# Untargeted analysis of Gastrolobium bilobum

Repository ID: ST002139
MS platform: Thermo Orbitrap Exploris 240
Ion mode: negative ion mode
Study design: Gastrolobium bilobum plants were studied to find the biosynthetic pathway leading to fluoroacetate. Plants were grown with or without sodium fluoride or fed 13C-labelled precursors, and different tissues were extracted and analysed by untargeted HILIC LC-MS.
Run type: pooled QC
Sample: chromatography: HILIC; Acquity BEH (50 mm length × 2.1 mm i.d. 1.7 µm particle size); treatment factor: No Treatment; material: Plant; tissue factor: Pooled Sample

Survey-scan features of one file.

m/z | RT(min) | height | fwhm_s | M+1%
163.0612 | 1.83 | 7.2e4 | 2 | -
138.0561 | 1.83 | 5.4e4 | 1 | -
129.0193 | 1.83 | 3.2e5 | 1 | -
182.0460 | 1.83 | 3.1e5 | 1 | -
191.0197 | 1.83 | 1.6e5 | 7 | -
204.0335 | 1.83 | 6.9e4 | 1 | -
233.9362 | 1.83 | 5.9e4 | 5 | -
175.0611 | 1.83 | 5.6e4 | 4 | -
165.0404 | 1.83 | 5.5e4 | 3 | -
118.9926 | 1.83 | 4.9e5 | 8 | -
481.0964 | 1.83 | 3.3e5 | 1 | 20
174.0169 | 1.83 | 1.2e5 | 1 | -
367.0644 | 1.83 | 1.1e5 | 1 | -
549.0842 | 1.83 | 7.6e4 | 2 | -
176.9494 | 1.83 | 6.6e4 | 2 | -
497.0703 | 1.83 | 6.2e4 | 2 | -
188.0565 | 1.84 | 1.6e5 | 1 | -
337.0510 | 1.84 | 6.2e4 | 1 | -
155.0098 | 1.84 | 4.3e5 | 1 | -
68.0016 | 1.84 | 1.4e5 | 1 | -
112.9803 | 1.84 | 8.1e4 | 3 | -
111.0201 | 1.84 | 7.8e4 | 1 | -
305.0128 | 1.84 | 6.9e4 | 3 | -
299.0774 | 1.84 | 3.2e5 | 1 | 15
335.0541 | 1.84 | 2.0e5 | 2 | -
268.1039 | 1.84 | 1.0e5 | 1 | -
362.0730 | 1.84 | 8.2e4 | 1 | -
367.0764 | 1.84 | 6.1e4 | 1 | -
355.1036 | 1.84 | 5.3e5 | 1 | 19
289.0597 | 1.84 | 2.8e5 | 1 | -
381.1015 | 1.84 | 2.7e5 | 1 | -
330.1043 | 1.84 | 2.2e5 | 1 | -
316.0787 | 1.84 | 1.4e5 | 1 | -
285.0941 | 1.84 | 1.0e5 | 1 | -
291.0567 | 1.84 | 6.9e4 | 1 | -
336.0914 | 1.84 | 6.7e4 | 1 | -
491.0785 | 1.84 | 5.8e4 | 1 | -
303.0853 | 1.85 | 3.2e5 | 1 | 15
423.0908 | 1.85 | 1.2e5 | 1 | -
258.0749 | 1.85 | 1.0e5 | 1 | -
222.0983 | 1.85 | 1.0e5 | 1 | -
363.9730 | 1.85 | 8.0e4 | 2 | -
401.1090 | 1.85 | 6.9e4 | 1 | -
371.0984 | 1.85 | 1.1e5 | 1 | -
331.0804 | 1.85 | 9.0e4 | 1 | -
174.0772 | 1.85 | 7.8e4 | 2 | -
295.1036 | 1.85 | 5.7e4 | 1 | -
218.9634 | 1.85 | 6.1e5 | 9 | -
325.0929 | 1.85 | 5.6e5 | 1 | 17
397.0751 | 1.85 | 1.8e5 | 1 | -
269.0879 | 1.85 | 1.3e5 | 1 | -
393.0805 | 1.85 | 1.1e5 | 1 | -
219.9631 | 1.85 | 7.6e4 | 3 | -
285.9086 | 1.85 | 6.8e4 | 7 | -
461.0679 | 1.85 | 6.5e4 | 1 | -
416.8831 | 1.85 | 6.5e4 | 2 | -
358.0993 | 1.85 | 5.4e4 | 1 | -
329.0879 | 1.85 | 4.3e5 | 1 | 18
375.0933 | 1.85 | 2.8e5 | 1 | 17
341.1091 | 1.85 | 1.6e5 | 1 | -
365.0646 | 1.85 | 1.1e5 | 1 | -
238.9317 | 1.85 | 1.1e5 | 4 | -
409.0964 | 1.85 | 1.0e5 | 1 | -
361.0696 | 1.85 | 7.1e4 | 1 | -
93.0079 | 1.86 | 5.3e5 | 2 | -
465.0623 | 1.86 | 5.2e4 | 1 | -
197.9631 | 1.86 | 1.8e5 | 3 | -
232.7639 | 1.86 | 9.2e4 | 2 | -
224.8035 | 1.86 | 1.7e5 | 6 | -
335.8910 | 1.86 | 7.2e4 | 3 | -
155.8742 | 1.86 | 2.6e5 | 6 | -
146.9659 | 1.86 | 2.5e5 | 3 | -
383.0597 | 1.86 | 1.9e5 | 1 | -
478.8520 | 1.86 | 7.6e4 | 4 | -
451.0467 | 1.86 | 7.1e4 | 1 | -
400.0499 | 1.86 | 5.3e4 | 1 | -
400.9093 | 1.87 | 1.5e5 | 4 | -
286.9510 | 1.87 | 1.1e5 | 3 | -
234.7613 | 1.87 | 8.2e4 | 2 | -
230.7663 | 1.87 | 7.1e4 | 2 | -
226.8013 | 1.87 | 1.2e5 | 6 | -
306.9192 | 1.87 | 9.3e4 | 5 | -
316.8746 | 1.87 | 7.6e4 | 4 | -
332.9220 | 1.87 | 2.3e5 | 5 | -
328.0455 | 1.87 | 9.9e4 | 1 | -
374.9068 | 1.87 | 5.8e4 | 3 | -
396.8922 | 1.87 | 5.6e4 | 3 | -
192.9288 | 1.87 | 7.2e4 | 4 | -
146.9386 | 1.88 | 2.8e5 | 11 | -
384.8620 | 1.88 | 8.4e4 | 4 | -
367.9066 | 1.88 | 7.8e4 | 4 | -
343.0458 | 1.88 | 7.1e4 | 2 | -
328.9042 | 1.88 | 7.0e4 | 5 | -
293.0490 | 1.88 | 3.0e5 | 3 | 13
80.0016 | 1.88 | 6.4e4 | 5 | -
93.0079 | 1.88 | 5.2e5 | 1 | -
394.8908 | 1.88 | 5.0e5 | 5 | 10
144.9774 | 1.88 | 2.9e5 | 10 | -
182.9991 | 1.88 | 6.4e4 | 1 | -
102.9488 | 1.88 | 5.1e4 | 9 | -
327.1298 | 1.89 | 8.2e4 | 2 | -
138.8601 | 1.89 | 1.7e5 | 11 | -
254.9604 | 1.89 | 9.2e4 | 1 | -
385.1141 | 1.89 | 8.5e4 | 1 | -
256.9581 | 1.89 | 8.1e4 | 1 | -
57.9757 | 1.89 | 7.6e4 | 5 | -
472.8335 | 1.89 | 6.5e4 | 3 | -
157.0619 | 1.89 | 3.0e5 | 1 | -
462.8784 | 1.89 | 1.6e5 | 4 | -
242.0517 | 1.89 | 1.3e5 | 4 | -
215.0328 | 1.89 | 6.2e5 | 4 | 11
326.9034 | 1.89 | 4.8e5 | 5 | 8
123.9021 | 1.89 | 1.1e5 | 6 | -
210.8841 | 1.89 | 6.6e4 | 4 | -
371.9008 | 1.89 | 5.9e4 | 2 | -
129.9758 | 1.89 | 3.0e5 | 5 | -
168.9894 | 1.89 | 1.5e5 | 10 | -
142.8967 | 1.89 | 1.2e5 | 1 | -
126.9050 | 1.89 | 1.2e5 | 11 | -
190.8425 | 1.89 | 1.1e5 | 17 | -
59.0138 | 1.89 | 9.6e4 | 1 | -
176.9493 | 1.89 | 5.4e4 | 1 | -
184.9843 | 1.89 | 5.3e4 | 4 | -
98.9068 | 1.90 | 2.8e5 | 2 | -
71.0139 | 1.90 | 1.2e5 | 2 | -
232.9246 | 1.90 | 9.4e4 | 1 | -
144.8945 | 1.90 | 6.9e4 | 2 | -
292.9971 | 1.90 | 6.1e4 | 2 | -
203.0562 | 1.90 | 5.8e4 | 1 | -
275.0885 | 1.90 | 5.6e4 | 2 | -
184.9160 | 1.90 | 5.6e4 | 4 | -
88.0040 | 1.90 | 5.1e4 | 2 | -
258.9159 | 1.90 | 3.9e5 | 8 | -
68.9957 | 1.90 | 3.9e5 | 3 | -
116.9285 | 1.90 | 2.1e5 | 5 | -
100.9051 | 1.90 | 1.5e5 | 1 | -
367.0646 | 1.90 | 1.3e5 | 1 | -
143.0350 | 1.90 | 1.2e5 | 2 | -
144.9918 | 1.90 | 1.2e5 | 2 | -
99.0087 | 1.90 | 1.1e5 | 2 | -
184.8898 | 1.90 | 7.6e4 | 3 | -
241.0467 | 1.90 | 7.3e4 | 1 | -
435.0518 | 1.90 | 7.2e4 | 1 | -
168.9810 | 1.90 | 6.0e4 | 1 | -
90.0277 | 1.90 | 5.5e4 | 2 | -
128.0354 | 1.90 | 5.4e4 | 2 | -
319.9837 | 1.90 | 5.4e4 | 1 | -
133.0506 | 1.90 | 6.5e5 | 1 | 8
191.0198 | 1.90 | 4.0e5 | 1 | -
212.9792 | 1.90 | 3.1e5 | 9 | -
265.1194 | 1.90 | 1.3e5 | 1 | -
275.9943 | 1.90 | 1.0e5 | 1 | -
237.0253 | 1.90 | 8.9e4 | 2 | -
227.0535 | 1.90 | 6.9e4 | 1 | -
256.0674 | 1.90 | 6.9e4 | 1 | -
122.9755 | 1.90 | 5.9e4 | 2 | -
174.9264 | 1.90 | 5.1e4 | 1 | -
131.0714 | 1.90 | 6.0e5 | 1 | -
191.0561 | 1.90 | 4.5e5 | 1 | 8
491.1408 | 1.90 | 4.2e5 | 1 | 27
187.9418 | 1.90 | 3.0e5 | 1 | -
299.9191 | 1.90 | 2.8e5 | 2 | -
75.0087 | 1.90 | 2.8e5 | 20 | -
375.0287 | 1.90 | 2.1e5 | 1 | -
87.0087 | 1.90 | 2.0e5 | 2 | -
129.0194 | 1.90 | 2.0e5 | 1 | -
219.0147 | 1.90 | 1.6e5 | 4 | -
229.9372 | 1.90 | 1.6e5 | 1 | -
307.0411 | 1.90 | 1.5e5 | 1 | -
281.0620 | 1.90 | 1.4e5 | 1 | -
349.9950 | 1.90 | 1.4e5 | 1 | -
165.0405 | 1.90 | 1.2e5 | 1 | -
205.0353 | 1.90 | 1.0e5 | 1 | -
283.1035 | 1.90 | 1.0e5 | 1 | -
147.0300 | 1.90 | 9.4e4 | 1 | -
188.8877 | 1.90 | 8.8e4 | 2 | -
117.0193 | 1.90 | 7.8e4 | 1 | -
137.0245 | 1.90 | 7.2e4 | 1 | -
174.0773 | 1.90 | 6.8e4 | 1 | -
104.9538 | 1.90 | 6.2e4 | 11 | -
195.0638 | 1.90 | 5.2e4 | 1 | -
347.9791 | 1.90 | 5.2e4 | 1 | -
119.0350 | 1.91 | 5.6e5 | 2 | -
248.0540 | 1.91 | 5.5e5 | 1 | 16
316.0415 | 1.91 | 3.4e5 | 1 | -
318.9798 | 1.91 | 2.7e5 | 5 | -
180.0666 | 1.91 | 2.4e5 | 1 | -
175.0612 | 1.91 | 1.5e5 | 1 | -
188.0564 | 1.91 | 1.4e5 | 2 | -
225.0881 | 1.91 | 1.0e5 | 1 | -
264.0281 | 1.91 | 9.9e4 | 1 | -
174.9559 | 1.91 | 9.2e4 | 2 | -
145.0507 | 1.91 | 8.9e4 | 2 | -
332.0156 | 1.91 | 8.7e4 | 1 | -
325.9969 | 1.91 | 8.1e4 | 1 | -
374.1461 | 1.91 | 8.0e4 | 1 | -
194.0751 | 1.91 | 6.6e4 | 1 | -
103.0037 | 1.91 | 6.3e4 | 1 | -
337.9943 | 1.91 | 5.6e4 | 1 | -
201.1245 | 1.91 | 5.9e5 | 1 | -
245.0779 | 1.91 | 1.9e5 | 1 | -
344.9790 | 1.91 | 1.7e5 | 4 | -
244.9855 | 1.91 | 1.7e5 | 17 | -
384.0292 | 1.91 | 1.2e5 | 1 | -
201.0382 | 1.91 | 1.1e5 | 2 | -
112.9992 | 1.91 | 8.6e4 | 5 | -
443.0161 | 1.91 | 6.7e4 | 1 | -
100.9050 | 1.91 | 6.6e4 | 1 | -
294.9822 | 1.91 | 6.4e4 | 5 | -
228.0490 | 1.91 | 6.2e4 | 1 | -
444.9728 | 1.91 | 6.1e4 | 3 | -
146.0347 | 1.91 | 5.4e4 | 3 | -
537.1463 | 1.91 | 5.2e4 | 1 | -
220.0827 | 1.91 | 5.5e5 | 3 | 14
222.0983 | 1.91 | 4.6e5 | 1 | -
268.1039 | 1.91 | 2.2e5 | 1 | -
313.1142 | 1.91 | 1.8e5 | 1 | -
452.0163 | 1.91 | 9.9e4 | 1 | -
194.9886 | 1.91 | 9.1e4 | 4 | -
187.8889 | 1.91 | 7.7e4 | 3 | -
157.0118 | 1.91 | 7.4e4 | 2 | -
520.0043 | 1.91 | 5.7e4 | 1 | -
125.8999 | 1.91 | 5.2e4 | 8 | -
468.8965 | 1.91 | 1.4e5 | 2 | -
536.8839 | 1.91 | 8.6e4 | 2 | -
186.8879 | 1.91 | 5.5e4 | 1 | -
190.8884 | 1.92 | 1.0e5 | 3 | -
84.9907 | 1.92 | 8.4e4 | 2 | -
530.8656 | 1.92 | 8.1e4 | 4 | -
195.0511 | 1.92 | 7.8e4 | 2 | -
230.9699 | 1.92 | 1.3e5 | 3 | -
346.1257 | 1.92 | 1.3e5 | 1 | -
112.9804 | 1.92 | 1.1e5 | 3 | -
289.9566 | 1.92 | 9.8e4 | 1 | -
227.0592 | 1.92 | 7.8e4 | 3 | -
157.8720 | 1.92 | 6.0e4 | 1 | -
287.9560 | 1.92 | 5.4e4 | 1 | -
50.3251 | 1.92 | 5.2e4 | 2 | -
588.8976 | 1.92 | 4.6e5 | 2 | -
656.8850 | 1.92 | 2.4e5 | 1 | -
724.8722 | 1.92 | 1.6e5 | 1 | -
690.8787 | 1.92 | 1.5e5 | 1 | -
622.8913 | 1.92 | 1.0e5 | 1 | -
96.0203 | 1.92 | 5.5e4 | 4 | -
732.8602 | 1.92 | 5.3e4 | 1 | -
792.8600 | 1.93 | 7.2e4 | 1 | -
114.9899 | 1.93 | 1.1e5 | 4 | -
334.0757 | 1.93 | 1.8e5 | 2 | -
293.1243 | 1.93 | 9.0e4 | 2 | -
318.9524 | 1.93 | 6.8e4 | 1 | -
221.0860 | 1.93 | 5.2e4 | 1 | -
231.1350 | 1.94 | 8.9e4 | 2 | -
439.1070 | 1.94 | 6.9e4 | 2 | -
412.1462 | 1.94 | 6.1e4 | 2 | -
435.8942 | 1.94 | 5.1e4 | 1 | -
131.0350 | 1.94 | 1.9e5 | 2 | -
173.0094 | 1.94 | 1.7e5 | 2 | -
309.1124 | 1.94 | 1.3e5 | 2 | -
323.1349 | 1.94 | 8.9e4 | 2 | -
120.0383 | 1.94 | 5.7e4 | 1 | -
171.0299 | 1.94 | 5.3e4 | 2 | -
101.0244 | 1.94 | 2.7e5 | 2 | -
128.0353 | 1.94 | 2.1e5 | 2 | -
329.0880 | 1.94 | 1.9e5 | 2 | -
148.0526 | 1.94 | 1.1e5 | 2 | -
305.0180 | 1.94 | 6.5e4 | 1 | -
454.9271 | 1.94 | 5.4e4 | 1 | -
227.0773 | 1.94 | 6.0e5 | 2 | 9
175.0248 | 1.94 | 3.9e5 | 1 | -
371.1195 | 1.94 | 2.8e5 | 2 | -
173.0455 | 1.94 | 2.2e5 | 2 | -
275.0385 | 1.94 | 2.1e5 | 2 | -
187.1088 | 1.94 | 1.6e5 | 2 | -
297.1192 | 1.94 | 1.6e5 | 1 | -
175.0635 | 1.94 | 1.4e5 | 1 | -
255.0722 | 1.94 | 1.2e5 | 2 | -
172.0616 | 1.94 | 7.2e4 | 2 | -
280.1401 | 1.94 | 6.3e4 | 2 | -
232.9867 | 1.94 | 5.4e4 | 2 | -
173.0566 | 1.94 | 5.1e4 | 2 | -
300.9742 | 1.94 | 5.1e4 | 2 | -
161.0456 | 1.95 | 3.7e5 | 2 | -
120.0315 | 1.95 | 1.7e5 | 1 | -
146.0459 | 1.95 | 1.6e5 | 1 | -
143.0350 | 1.95 | 1.2e5 | 2 | -
195.0332 | 1.95 | 1.0e5 | 2 | -
231.0484 | 1.95 | 8.8e4 | 1 | -
241.0330 | 1.95 | 7.9e4 | 2 | -
212.0541 | 1.95 | 6.5e4 | 1 | -
309.0205 | 1.95 | 6.5e4 | 2 | -
209.0667 | 1.95 | 5.9e5 | 2 | 10
343.1246 | 1.95 | 3.9e5 | 2 | 18
196.0228 | 1.95 | 1.5e5 | 1 | -
243.0509 | 1.95 | 1.1e5 | 1 | -
59.0139 | 1.95 | 1.0e5 | 2 | -
299.0984 | 1.95 | 1.6e5 | 1 | -
325.1142 | 1.95 | 1.6e5 | 2 | -
97.0119 | 1.95 | 8.2e4 | 2 | -
192.8406 | 1.95 | 5.6e4 | 8 | -
289.9971 | 1.95 | 5.4e4 | 1 | -
144.0666 | 1.95 | 1.1e5 | 2 | -
295.0645 | 1.95 | 5.8e4 | 2 | -
307.0647 | 1.96 | 2.0e5 | 1 | -
217.1195 | 1.96 | 1.7e5 | 1 | -
292.9972 | 1.96 | 8.5e4 | 2 | -
187.0975 | 1.96 | 5.7e4 | 1 | -
229.0483 | 1.96 | 2.1e5 | 2 | -
205.0653 | 1.96 | 5.3e4 | 1 | -
265.1042 | 1.96 | 6.0e4 | 1 | -
230.9984 | 1.96 | 7.5e4 | 3 | -
215.0328 | 1.96 | 7.0e4 | 1 | -
174.9262 | 1.96 | 6.6e4 | 2 | -
157.8719 | 1.97 | 6.9e4 | 1 | -
100.9336 | 1.97 | 6.0e5 | 1 | -
182.9989 | 1.97 | 7.5e4 | 6 | -
397.0962 | 1.97 | 7.0e4 | 1 | -
394.8907 | 1.97 | 2.8e5 | 2 | -
329.1090 | 1.97 | 1.8e5 | 1 | -
411.1122 | 1.97 | 9.8e4 | 1 | -
93.0079 | 1.97 | 5.0e5 | 1 | -
173.9262 | 1.97 | 4.8e5 | 2 | -
116.9286 | 1.97 | 1.9e5 | 2 | -
435.8940 | 1.97 | 8.3e4 | 4 | -
145.9236 | 1.97 | 7.9e4 | 2 | -
129.9364 | 1.98 | 2.2e5 | 2 | -
462.8783 | 1.98 | 9.9e4 | 2 | -
101.9338 | 1.98 | 8.2e4 | 2 | -
171.9469 | 1.98 | 7.9e4 | 1 | -
194.9058 | 1.98 | 7.6e4 | 2 | -
102.9568 | 1.98 | 5.8e4 | 6 | -
337.0778 | 1.98 | 2.9e5 | 1 | -
377.0860 | 1.98 | 1.2e5 | 1 | -
278.0993 | 1.98 | 1.0e5 | 1 | -
166.9937 | 1.98 | 7.1e4 | 1 | -
258.1459 | 1.98 | 5.5e4 | 1 | -
455.1019 | 1.99 | 2.1e5 | 1 | -
341.1091 | 1.99 | 1.4e5 | 1 | -
404.1046 | 1.99 | 1.0e5 | 1 | -
190.8883 | 1.99 | 5.8e4 | 9 | -
211.0824 | 1.99 | 2.3e5 | 1 | -
99.0088 | 1.99 | 1.3e5 | 1 | -
189.0405 | 1.99 | 1.3e5 | 2 | -
247.0436 | 1.99 | 1.0e5 | 2 | -
237.0253 | 1.99 | 9.6e4 | 1 | -
259.9248 | 1.99 | 8.0e4 | 1 | -
160.0615 | 1.99 | 7.0e4 | 1 | -
264.9344 | 1.99 | 6.6e4 | 4 | -
57.9757 | 1.99 | 5.9e4 | 4 | -
157.0118 | 1.99 | 5.7e4 | 2 | -
374.9067 | 1.99 | 5.2e4 | 3 | -
274.9739 | 1.99 | 5.1e5 | 1 | -
147.0299 | 1.99 | 3.4e5 | 1 | -
217.1194 | 1.99 | 3.3e5 | 1 | -
217.0330 | 1.99 | 2.9e5 | 2 | -
129.9758 | 1.99 | 2.8e5 | 4 | -
233.9296 | 1.99 | 2.1e5 | 1 | -
68.9958 | 1.99 | 1.9e5 | 3 | -
189.9969 | 1.99 | 1.9e5 | 2 | -
261.9255 | 1.99 | 1.5e5 | 1 | -
195.0333 | 1.99 | 1.3e5 | 1 | -
258.9258 | 1.99 | 1.3e5 | 1 | -
218.9637 | 1.99 | 9.5e4 | 2 | -
255.9270 | 1.99 | 8.5e4 | 1 | -
142.9817 | 1.99 | 8.3e4 | 1 | -
357.1040 | 1.99 | 7.7e4 | 1 | -
165.0225 | 1.99 | 7.2e4 | 1 | -
318.0162 | 1.99 | 7.1e4 | 1 | -
187.1088 | 1.99 | 6.6e4 | 1 | -
233.9707 | 1.99 | 6.3e4 | 1 | -
261.0593 | 1.99 | 6.3e4 | 1 | -
108.0294 | 1.99 | 5.7e4 | 1 | -
111.0088 | 1.99 | 5.1e4 | 1 | -
229.9372 | 1.99 | 4.7e5 | 1 | -
144.0302 | 1.99 | 4.2e5 | 1 | -
130.0510 | 1.99 | 2.0e5 | 1 | -
173.0094 | 1.99 | 8.5e4 | 1 | -
198.0385 | 1.99 | 7.6e4 | 1 | -
186.9342 | 1.99 | 7.1e4 | 1 | -
171.0299 | 1.99 | 6.8e4 | 1 | -
185.9473 | 1.99 | 6.7e4 | 1 | -
260.9262 | 1.99 | 6.6e4 | 1 | -
333.0416 | 1.99 | 6.5e4 | 1 | -
203.9367 | 1.99 | 5.8e4 | 1 | -
316.9844 | 1.99 | 5.2e4 | 1 | -
212.0177 | 2.00 | 1.4e5 | 1 | -
173.0065 | 2.00 | 1.2e5 | 2 | -
182.9778 | 2.00 | 1.0e5 | 4 | -
172.9580 | 2.00 | 9.2e4 | 1 | -
269.0701 | 2.00 | 7.3e4 | 1 | -
240.9943 | 2.00 | 6.0e4 | 3 | -
343.9688 | 2.00 | 5.9e4 | 1 | -
273.0203 | 2.00 | 5.1e4 | 3 | -
190.9285 | 2.00 | 4.6e5 | 9 | -
129.0193 | 2.00 | 1.4e5 | 2 | -
93.0079 | 2.00 | 4.7e5 | 2 | -
326.9034 | 2.00 | 2.3e5 | 4 | -
307.0671 | 2.01 | 2.4e5 | 1 | 12
155.8741 | 2.01 | 1.1e5 | 2 | -
258.9159 | 2.01 | 1.5e5 | 4 | -
98.9068 | 2.01 | 1.3e5 | 4 | -
